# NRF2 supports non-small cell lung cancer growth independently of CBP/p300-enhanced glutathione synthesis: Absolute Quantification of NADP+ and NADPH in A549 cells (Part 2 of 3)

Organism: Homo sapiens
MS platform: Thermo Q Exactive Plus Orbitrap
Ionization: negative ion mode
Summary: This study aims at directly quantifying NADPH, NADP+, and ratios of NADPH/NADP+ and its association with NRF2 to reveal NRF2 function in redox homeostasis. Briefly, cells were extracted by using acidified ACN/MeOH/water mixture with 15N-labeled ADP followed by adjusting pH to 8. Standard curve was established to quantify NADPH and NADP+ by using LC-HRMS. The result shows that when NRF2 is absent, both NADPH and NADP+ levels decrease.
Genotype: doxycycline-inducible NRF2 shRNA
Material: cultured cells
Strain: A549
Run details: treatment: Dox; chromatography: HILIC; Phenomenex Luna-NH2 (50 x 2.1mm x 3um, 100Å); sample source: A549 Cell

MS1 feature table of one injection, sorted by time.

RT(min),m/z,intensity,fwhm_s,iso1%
0.56,63.891,2.7e5,5,-
0.56,850.025,1.9e6,5,52
0.56,768.524,1.7e6,5,-
0.56,686.519,1.6e6,6,-
0.56,704.111,1.4e6,3,30
0.56,510.026,1.4e6,10,-
0.56,761.014,1.3e6,5,-
0.56,891.026,1.3e6,3,29
0.56,709.023,1.3e6,9,26
0.56,560.979,1.2e6,14,-
0.56,76.258,1.0e6,9,-
0.56,739.503,9.2e5,5,-
0.56,96.759,7.7e5,9,-
0.56,143.035,6.9e5,6,-
0.56,884.018,6.8e5,5,-
0.56,281.249,6.5e5,3,-
0.56,720.514,6.3e5,4,-
0.56,891.527,6.1e5,4,61
0.56,117.260,5.9e5,8,-
0.56,703.011,5.5e5,5,51
0.56,761.515,5.3e5,4,-
0.56,843.519,5.3e5,5,-
0.56,155.033,5.0e5,10,-
0.56,785.517,4.7e5,6,-
0.56,241.093,4.0e5,4,-
0.56,708.533,3.9e5,2,-
0.56,751.482,3.6e5,8,-
0.56,691.191,3.5e5,8,-
0.56,62.187,2.6e5,7,-
0.56,359.120,2.5e5,2,-
0.56,85.595,1.8e5,5,-
0.57,310.151,1.6e6,3,14
0.57,354.016,1.3e6,10,-
0.57,749.535,4.6e5,2,-
0.57,343.063,3.6e5,5,-
0.57,576.999,2.6e5,3,-
0.57,638.513,1.8e5,2,-
0.57,101.025,9.3e5,5,-
0.57,592.030,5.1e5,9,-
0.58,720.012,1.3e6,7,26
0.58,419.240,1.2e6,2,-
0.58,616.498,1.1e6,8,49
0.58,554.040,8.8e5,7,-
0.58,501.242,7.1e5,3,-
0.58,563.014,6.7e5,6,-
0.58,85.030,6.5e5,5,-
0.58,832.985,6.4e5,9,-
0.58,813.997,5.7e5,7,-
0.58,646.020,4.2e5,8,-
0.58,131.035,3.8e5,2,-
0.58,781.006,3.8e5,4,-
0.58,713.007,3.3e5,6,-
0.58,79.450,2.6e5,8,-
0.58,577.551,2.6e5,8,-
0.58,649.990,1.1e6,6,-
0.58,583.246,5.7e5,2,-
0.58,323.096,4.2e5,4,-
0.58,95.014,3.4e5,4,-
0.58,211.009,2.6e5,6,-
0.59,65.015,1.2e6,2,-
0.59,403.083,1.2e6,5,-
0.59,264.016,9.7e5,5,-
0.59,161.046,9.3e5,6,-
0.59,731.993,8.7e5,7,-
0.59,674.038,8.7e5,6,-
0.59,575.496,8.6e5,8,-
0.59,772.995,7.5e5,7,-
0.59,458.076,7.3e5,3,-
0.59,750.981,7.2e5,9,-
0.59,785.016,6.7e5,3,-
0.59,119.035,6.6e5,5,-
0.59,873.984,5.1e5,5,-
0.59,826.520,3.9e5,4,-
0.59,744.516,3.7e5,5,-
0.59,691.493,3.4e5,7,-
0.59,814.989,3.4e5,10,-
0.59,117.075,2.2e5,2,-
0.59,257.047,2.2e5,2,-
0.59,97.027,1.6e5,5,-
0.59,212.065,1.2e6,4,-
0.59,141.028,1.1e6,5,-
0.59,141.005,9.7e5,4,-
0.59,223.005,7.5e5,2,-
0.59,778.994,5.5e5,10,-
0.59,305.057,3.1e5,5,-
0.59,114.028,2.0e5,2,-
0.60,724.984,1.1e6,9,-
0.60,362.081,1.0e6,3,-
0.60,457.019,9.7e5,8,-
0.60,526.087,9.4e5,4,-
0.60,708.031,7.0e5,2,-
0.60,608.091,5.4e5,4,-
0.60,129.006,4.3e5,23,-
0.60,690.094,4.1e5,5,-
0.60,609.489,3.9e5,5,-
0.60,226.028,3.6e5,8,-
0.60,622.081,3.6e5,2,-
0.60,540.081,3.4e5,3,-
0.60,554.016,2.7e5,5,-
0.60,792.484,2.6e5,4,-
